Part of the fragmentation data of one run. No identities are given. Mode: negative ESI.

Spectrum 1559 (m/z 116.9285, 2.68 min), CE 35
59.0134(2%)
99.9253(100%)
116.9280(59%)

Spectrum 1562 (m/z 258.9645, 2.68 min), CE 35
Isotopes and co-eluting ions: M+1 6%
80.9164(100%)

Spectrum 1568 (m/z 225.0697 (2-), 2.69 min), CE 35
78.9184(7%)
79.9569(2%)
80.9164(5%)
96.9596(100%)
98.9554(3%)
225.0687(96%)
353.1779(7%)

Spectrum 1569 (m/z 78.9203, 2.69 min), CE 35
78.9185(100%)

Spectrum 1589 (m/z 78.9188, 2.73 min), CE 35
78.9184(100%)

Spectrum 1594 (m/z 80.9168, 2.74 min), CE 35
80.9164(100%)

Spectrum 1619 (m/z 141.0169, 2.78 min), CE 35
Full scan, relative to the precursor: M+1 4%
59.0134(100%)

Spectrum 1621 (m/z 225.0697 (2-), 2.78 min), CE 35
59.0134(3%)
79.9569(2%)
96.9596(96%)
98.9554(3%)
181.1226(2%)
181.1592(2%)
225.0688(100%)
353.1779(6%)

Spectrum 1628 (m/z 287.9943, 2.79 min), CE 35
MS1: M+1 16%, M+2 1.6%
59.0134(100%)
143.9514(3%)
203.9722(3%)

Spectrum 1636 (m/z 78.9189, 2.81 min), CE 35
45.1914(1%)
49.8648(1%)
50.7280(1%)
56.2038(1%)
78.9184(100%)

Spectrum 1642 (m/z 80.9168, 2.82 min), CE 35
41.7986(1%)
47.6675(1%)
50.7278(3%)
50.7291(2%)
51.1017(1%)
51.2326(1%)
52.9731(2%)
55.3128(1%)
71.6735(2%)
80.9164(100%)

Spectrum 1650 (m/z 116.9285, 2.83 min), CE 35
59.0134(4%)
71.0498(2%)
99.9253(100%)
116.9280(59%)

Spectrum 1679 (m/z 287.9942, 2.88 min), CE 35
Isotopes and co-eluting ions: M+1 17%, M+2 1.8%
59.0134(100%)
143.9514(3%)
203.9722(3%)

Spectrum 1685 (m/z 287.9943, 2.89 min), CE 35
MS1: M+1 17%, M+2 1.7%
59.0134(100%)
60.0168(13%)

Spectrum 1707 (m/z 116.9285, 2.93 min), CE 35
59.0134(4%)
71.0498(3%)
99.9253(100%)
116.9280(57%)

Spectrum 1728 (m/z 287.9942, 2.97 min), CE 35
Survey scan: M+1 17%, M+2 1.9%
59.0134(100%)
143.9514(3%)
203.9723(3%)

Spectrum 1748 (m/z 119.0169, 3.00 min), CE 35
59.0134(100%)

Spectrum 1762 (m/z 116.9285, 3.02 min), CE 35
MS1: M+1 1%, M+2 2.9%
41.0028(2%)
59.0134(5%)
71.0498(4%)
99.9253(100%)
116.9279(58%)

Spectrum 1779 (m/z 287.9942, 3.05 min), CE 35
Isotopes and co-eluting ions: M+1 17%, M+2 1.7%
59.0134(100%)
143.9513(3%)
203.9722(3%)

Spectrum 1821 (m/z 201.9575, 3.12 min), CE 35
41.9982(3%)
59.0134(100%)
99.9253(51%)
141.9357(16%)

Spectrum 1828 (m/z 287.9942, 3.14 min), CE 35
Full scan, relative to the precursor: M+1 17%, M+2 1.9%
59.0134(100%)
143.9513(3%)
203.9722(3%)

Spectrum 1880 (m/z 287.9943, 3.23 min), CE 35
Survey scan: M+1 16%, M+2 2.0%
59.0134(100%)
143.9514(3%)
203.9722(3%)

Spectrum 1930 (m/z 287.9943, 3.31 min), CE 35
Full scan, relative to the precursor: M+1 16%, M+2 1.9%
59.0134(100%)
143.9513(3%)
203.9722(3%)

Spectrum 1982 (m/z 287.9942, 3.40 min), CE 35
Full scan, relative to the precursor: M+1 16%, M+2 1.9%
59.0134(100%)
143.9514(3%)
203.9723(3%)

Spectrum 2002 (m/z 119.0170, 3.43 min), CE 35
59.0134(100%)

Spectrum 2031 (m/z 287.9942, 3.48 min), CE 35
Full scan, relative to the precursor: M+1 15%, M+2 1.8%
59.0134(100%)
143.9514(4%)
203.9723(3%)

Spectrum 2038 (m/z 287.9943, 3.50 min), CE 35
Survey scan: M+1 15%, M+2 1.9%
59.0134(100%)
60.0168(13%)

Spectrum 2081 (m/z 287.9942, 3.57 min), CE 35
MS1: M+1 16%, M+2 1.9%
59.0134(100%)
143.9514(3%)
203.9722(3%)

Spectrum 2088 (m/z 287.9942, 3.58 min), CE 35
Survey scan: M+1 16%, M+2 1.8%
59.0134(100%)
60.0168(12%)
144.9514(2%)

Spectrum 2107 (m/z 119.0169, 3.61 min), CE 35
59.0134(100%)

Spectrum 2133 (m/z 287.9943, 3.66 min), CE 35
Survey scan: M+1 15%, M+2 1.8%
59.0134(100%)
143.9514(3%)
203.9723(3%)

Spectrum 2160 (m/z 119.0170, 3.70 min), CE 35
59.0134(100%)

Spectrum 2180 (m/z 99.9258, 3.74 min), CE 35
59.0134(100%)

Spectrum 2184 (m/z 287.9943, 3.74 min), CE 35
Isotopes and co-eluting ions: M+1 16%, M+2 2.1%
59.0134(100%)
143.9514(3%)
203.9723(3%)

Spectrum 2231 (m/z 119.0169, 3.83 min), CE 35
59.0134(100%)

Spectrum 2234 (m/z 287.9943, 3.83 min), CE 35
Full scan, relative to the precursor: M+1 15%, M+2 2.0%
59.0134(100%)
143.9514(3%)
203.9723(3%)

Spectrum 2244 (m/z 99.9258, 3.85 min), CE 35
59.0134(100%)

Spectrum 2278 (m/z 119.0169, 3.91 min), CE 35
59.0134(100%)

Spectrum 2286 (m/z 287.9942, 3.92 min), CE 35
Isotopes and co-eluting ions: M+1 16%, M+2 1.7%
59.0134(100%)
143.9514(3%)
203.9722(3%)

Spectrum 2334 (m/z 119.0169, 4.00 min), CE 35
59.0134(100%)

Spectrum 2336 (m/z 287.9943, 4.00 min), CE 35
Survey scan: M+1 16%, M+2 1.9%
59.0134(100%)
143.9514(4%)
203.9722(3%)

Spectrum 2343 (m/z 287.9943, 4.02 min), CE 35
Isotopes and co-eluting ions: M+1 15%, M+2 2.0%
59.0134(100%)
60.0168(13%)

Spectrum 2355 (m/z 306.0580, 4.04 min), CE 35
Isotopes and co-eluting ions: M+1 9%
59.0134(3%)
61.9879(100%)
68.9953(2%)
112.9850(2%)

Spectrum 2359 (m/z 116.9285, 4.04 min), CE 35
41.0029(2%)
59.0135(10%)
71.0498(65%)
99.9253(100%)
116.9280(58%)

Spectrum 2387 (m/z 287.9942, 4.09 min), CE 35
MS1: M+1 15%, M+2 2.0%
59.0134(100%)
143.9514(3%)
203.9723(3%)

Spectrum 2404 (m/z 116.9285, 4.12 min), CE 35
59.0134(5%)
71.0498(52%)
99.9253(100%)
116.9279(58%)

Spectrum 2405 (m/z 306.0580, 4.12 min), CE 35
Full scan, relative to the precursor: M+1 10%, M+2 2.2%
61.9879(100%)

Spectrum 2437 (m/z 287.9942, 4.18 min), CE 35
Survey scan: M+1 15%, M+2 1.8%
59.0134(100%)
143.9514(3%)
203.9723(3%)

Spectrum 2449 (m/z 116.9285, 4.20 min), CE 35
59.0134(3%)
71.0498(36%)
99.9253(100%)
116.9280(60%)

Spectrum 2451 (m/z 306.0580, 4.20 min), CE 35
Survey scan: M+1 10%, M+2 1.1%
61.9879(100%)

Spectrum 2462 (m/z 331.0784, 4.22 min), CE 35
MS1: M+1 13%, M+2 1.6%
87.0083(100%)
88.0117(28%)

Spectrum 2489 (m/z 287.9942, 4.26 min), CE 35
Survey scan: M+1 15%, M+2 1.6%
59.0134(100%)
143.9513(4%)
203.9722(3%)

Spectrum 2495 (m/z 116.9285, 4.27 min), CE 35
59.0134(2%)
71.0498(20%)
99.9253(100%)
116.9280(57%)

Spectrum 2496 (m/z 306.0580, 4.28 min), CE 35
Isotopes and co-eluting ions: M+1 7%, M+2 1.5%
61.9879(100%)

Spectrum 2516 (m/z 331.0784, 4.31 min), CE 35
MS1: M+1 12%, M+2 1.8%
87.0083(100%)
88.0116(27%)

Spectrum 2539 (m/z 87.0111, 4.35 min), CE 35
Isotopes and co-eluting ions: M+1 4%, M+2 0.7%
41.0028(36%)
43.0185(71%)
59.0134(3%)
87.0083(100%)

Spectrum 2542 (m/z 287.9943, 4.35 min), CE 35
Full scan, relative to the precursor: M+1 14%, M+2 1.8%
59.0134(100%)
143.9514(3%)
203.9723(3%)

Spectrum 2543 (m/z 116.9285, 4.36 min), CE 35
71.0498(13%)
99.9253(100%)
116.9280(58%)

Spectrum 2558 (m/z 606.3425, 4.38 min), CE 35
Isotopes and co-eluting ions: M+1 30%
87.0083(100%)
279.2324(10%)
504.3102(3%)

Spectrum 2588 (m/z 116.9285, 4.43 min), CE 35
71.0498(9%)
99.9253(100%)
116.9280(56%)

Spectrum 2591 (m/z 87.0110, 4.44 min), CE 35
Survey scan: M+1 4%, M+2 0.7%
41.0029(32%)
43.0185(69%)
59.0134(3%)
87.0083(100%)

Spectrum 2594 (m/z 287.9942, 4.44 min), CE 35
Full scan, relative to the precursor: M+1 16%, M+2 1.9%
59.0134(100%)
143.9514(3%)
203.9723(3%)

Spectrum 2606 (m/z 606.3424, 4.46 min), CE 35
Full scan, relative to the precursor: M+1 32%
87.0083(100%)
279.2323(10%)
504.3098(2%)

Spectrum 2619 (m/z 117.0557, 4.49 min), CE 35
59.0134(2%)
71.0499(7%)
99.9253(100%)
117.0551(3%)

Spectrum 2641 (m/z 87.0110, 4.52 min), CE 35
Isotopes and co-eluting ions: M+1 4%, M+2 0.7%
41.0029(31%)
43.0185(70%)
59.0134(3%)
87.0083(100%)

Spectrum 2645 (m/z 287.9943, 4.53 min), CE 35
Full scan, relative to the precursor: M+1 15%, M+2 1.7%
59.0134(100%)
143.9514(3%)
203.9722(3%)

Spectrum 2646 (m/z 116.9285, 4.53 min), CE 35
71.0498(6%)
99.9253(100%)
116.9280(58%)

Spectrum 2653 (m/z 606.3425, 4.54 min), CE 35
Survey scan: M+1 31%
87.0083(100%)
279.2317(11%)
504.3083(3%)

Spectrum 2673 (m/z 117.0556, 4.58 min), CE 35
71.0498(5%)
99.9253(100%)
117.0551(2%)

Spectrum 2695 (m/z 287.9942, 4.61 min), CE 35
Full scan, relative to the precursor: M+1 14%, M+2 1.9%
59.0134(100%)
143.9513(3%)
203.9722(3%)

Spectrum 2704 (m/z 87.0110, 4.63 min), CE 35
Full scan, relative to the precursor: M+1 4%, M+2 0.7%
41.0029(32%)
43.0185(73%)
59.0134(3%)
87.0083(100%)

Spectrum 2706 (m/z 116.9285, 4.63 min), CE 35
59.0134(2%)
71.0498(4%)
99.9253(100%)
116.9279(57%)

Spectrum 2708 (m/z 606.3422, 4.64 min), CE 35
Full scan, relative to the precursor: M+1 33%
87.0086(100%)
279.2324(10%)
504.3093(3%)

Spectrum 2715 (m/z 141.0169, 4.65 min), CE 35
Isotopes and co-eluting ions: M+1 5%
59.0134(100%)

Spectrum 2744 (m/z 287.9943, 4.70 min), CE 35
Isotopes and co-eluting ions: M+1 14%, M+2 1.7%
59.0134(100%)
143.9514(3%)
203.9722(3%)

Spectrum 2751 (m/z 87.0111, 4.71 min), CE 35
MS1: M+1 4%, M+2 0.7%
41.0028(33%)
43.0185(75%)
59.0134(3%)
87.0083(100%)

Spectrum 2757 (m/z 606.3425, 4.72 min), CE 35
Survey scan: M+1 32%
87.0083(100%)
279.2318(10%)
504.3083(3%)

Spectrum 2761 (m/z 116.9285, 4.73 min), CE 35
59.0134(2%)
71.0498(4%)
99.9253(100%)
116.9280(58%)

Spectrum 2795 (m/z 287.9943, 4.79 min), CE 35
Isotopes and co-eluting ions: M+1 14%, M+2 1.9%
59.0134(100%)
143.9514(3%)
203.9722(3%)

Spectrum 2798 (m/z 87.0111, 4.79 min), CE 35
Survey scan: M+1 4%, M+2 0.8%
41.0029(34%)
43.0185(71%)
59.0134(3%)
87.0083(100%)

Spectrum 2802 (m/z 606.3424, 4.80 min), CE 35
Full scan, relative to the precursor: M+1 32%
87.0083(100%)
279.2316(10%)
504.3082(3%)

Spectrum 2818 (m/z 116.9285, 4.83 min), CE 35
59.0134(2%)
71.0498(3%)
99.9253(100%)
116.9280(55%)

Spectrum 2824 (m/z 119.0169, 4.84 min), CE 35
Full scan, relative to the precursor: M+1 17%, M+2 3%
59.0134(100%)

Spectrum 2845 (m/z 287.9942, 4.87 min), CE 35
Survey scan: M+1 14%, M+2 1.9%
59.0134(100%)
143.9514(3%)
203.9723(3%)

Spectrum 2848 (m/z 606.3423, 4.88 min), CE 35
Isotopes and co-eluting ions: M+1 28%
87.0083(100%)
279.2318(10%)
504.3083(3%)

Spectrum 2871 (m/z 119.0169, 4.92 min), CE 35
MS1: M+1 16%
59.0134(100%)

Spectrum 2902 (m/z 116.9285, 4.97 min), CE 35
59.0134(4%)
71.0498(4%)
99.9253(100%)
116.9280(57%)

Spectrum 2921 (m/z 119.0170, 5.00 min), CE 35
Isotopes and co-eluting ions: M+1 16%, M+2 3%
59.0134(100%)

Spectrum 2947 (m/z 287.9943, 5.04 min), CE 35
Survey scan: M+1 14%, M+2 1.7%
59.0134(100%)
143.9514(3%)
203.9723(3%)

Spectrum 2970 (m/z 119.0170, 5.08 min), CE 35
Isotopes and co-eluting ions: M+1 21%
59.0134(100%)

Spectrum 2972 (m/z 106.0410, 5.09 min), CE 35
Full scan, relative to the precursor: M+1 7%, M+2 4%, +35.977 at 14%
44.9977(45%)
45.9930(100%)
46.0012(20%)
60.0170(9%)
65.0144(9%)
80.9427(8%)
106.0406(42%)

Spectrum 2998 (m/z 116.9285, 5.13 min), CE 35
59.0134(7%)
71.0498(5%)
99.9253(100%)
116.9279(58%)

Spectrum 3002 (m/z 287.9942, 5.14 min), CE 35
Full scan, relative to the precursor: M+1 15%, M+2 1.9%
59.0134(100%)
143.9514(3%)
203.9722(3%)

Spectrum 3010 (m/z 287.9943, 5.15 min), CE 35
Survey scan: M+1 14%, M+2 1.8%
59.0134(100%)
60.0168(12%)

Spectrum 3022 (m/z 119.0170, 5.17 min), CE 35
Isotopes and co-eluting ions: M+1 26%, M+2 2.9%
59.0134(100%)

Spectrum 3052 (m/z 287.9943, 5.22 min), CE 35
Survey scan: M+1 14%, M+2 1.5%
59.0134(100%)
143.9513(3%)
203.9722(3%)

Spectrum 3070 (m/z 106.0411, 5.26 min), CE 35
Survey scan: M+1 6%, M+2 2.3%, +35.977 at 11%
44.9978(41%)
45.9930(100%)
46.0011(29%)
60.0170(12%)
61.0519(8%)
81.9481(10%)
84.8681(8%)
106.0405(44%)

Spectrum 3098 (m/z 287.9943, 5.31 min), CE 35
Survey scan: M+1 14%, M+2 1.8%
59.0134(100%)
143.9514(3%)
203.9722(3%)

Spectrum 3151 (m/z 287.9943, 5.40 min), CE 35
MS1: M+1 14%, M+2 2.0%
59.0134(100%)
143.9514(3%)
203.9723(3%)

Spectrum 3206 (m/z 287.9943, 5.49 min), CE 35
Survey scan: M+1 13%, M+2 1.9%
59.0134(100%)
143.9514(3%)
203.9722(2%)

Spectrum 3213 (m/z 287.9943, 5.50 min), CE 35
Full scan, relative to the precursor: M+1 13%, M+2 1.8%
59.0134(100%)
60.0168(12%)

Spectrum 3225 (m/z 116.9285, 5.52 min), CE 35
59.0134(5%)
71.0498(3%)
99.9253(100%)
116.9279(56%)

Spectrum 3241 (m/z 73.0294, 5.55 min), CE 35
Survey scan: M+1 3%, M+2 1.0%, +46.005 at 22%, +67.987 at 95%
57.2672(6%)
73.0291(100%)

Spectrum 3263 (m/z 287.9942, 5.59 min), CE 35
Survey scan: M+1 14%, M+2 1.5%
59.0134(100%)
143.9514(3%)

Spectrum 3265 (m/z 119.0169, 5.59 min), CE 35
59.0134(100%)

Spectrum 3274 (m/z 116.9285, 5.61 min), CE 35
59.0134(4%)
71.0498(2%)
99.9253(100%)
116.9279(57%)

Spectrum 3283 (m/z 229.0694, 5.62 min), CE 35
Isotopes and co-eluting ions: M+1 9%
57.0342(21%)
59.0135(2%)
103.0396(100%)

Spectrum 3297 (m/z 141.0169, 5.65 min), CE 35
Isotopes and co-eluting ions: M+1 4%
59.0134(100%)

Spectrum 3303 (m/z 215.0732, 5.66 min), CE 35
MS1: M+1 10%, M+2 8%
42.9993(37%)
57.0343(3%)
59.0134(13%)
71.0135(3%)
85.0292(4%)
87.0084(4%)
103.0396(4%)
129.0359(100%)
197.7623(2%)
215.0723(19%)

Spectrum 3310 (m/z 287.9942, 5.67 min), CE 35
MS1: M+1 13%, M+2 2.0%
59.0134(100%)
143.9513(3%)
203.9723(3%)

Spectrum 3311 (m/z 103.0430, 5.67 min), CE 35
57.0342(100%)
59.0134(2%)
73.0291(4%)
103.0396(41%)

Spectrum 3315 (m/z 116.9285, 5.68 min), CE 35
59.0134(4%)
99.9253(100%)
116.9280(59%)

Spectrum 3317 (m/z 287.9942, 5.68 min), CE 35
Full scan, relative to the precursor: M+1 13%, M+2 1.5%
59.0134(100%)
60.0168(13%)
103.0395(4%)

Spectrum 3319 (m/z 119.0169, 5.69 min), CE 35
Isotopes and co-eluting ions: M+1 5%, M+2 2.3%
59.0134(100%)

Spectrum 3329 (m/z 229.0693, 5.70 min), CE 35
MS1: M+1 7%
57.0342(17%)
59.0134(5%)
103.0395(100%)

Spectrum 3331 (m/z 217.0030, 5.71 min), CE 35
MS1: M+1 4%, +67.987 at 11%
57.0343(2%)
59.0134(100%)
62.9637(5%)
68.9954(11%)
112.9851(3%)
116.9280(5%)
174.9917(6%)

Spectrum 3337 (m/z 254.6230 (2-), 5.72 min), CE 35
61.9880(4%)
74.0244(88%)
79.9570(4%)
96.9597(100%)
98.9556(3%)
154.9469(5%)
195.0521(4%)
254.6226(58%)
435.2219(7%)
436.2252(3%)

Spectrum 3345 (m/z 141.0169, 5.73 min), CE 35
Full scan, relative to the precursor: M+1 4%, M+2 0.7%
59.0134(100%)

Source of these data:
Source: Homo sapiens
MS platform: Thermo Orbitrap Fusion Lumos Tribrid
Treatment: CD19 CAR T cell therapy
Clinical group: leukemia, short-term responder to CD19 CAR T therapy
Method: HILIC negative
Material: bone marrow serum
Time: day 28 after CAR T infusion
Sample: outcome: Short term responders
Dataset: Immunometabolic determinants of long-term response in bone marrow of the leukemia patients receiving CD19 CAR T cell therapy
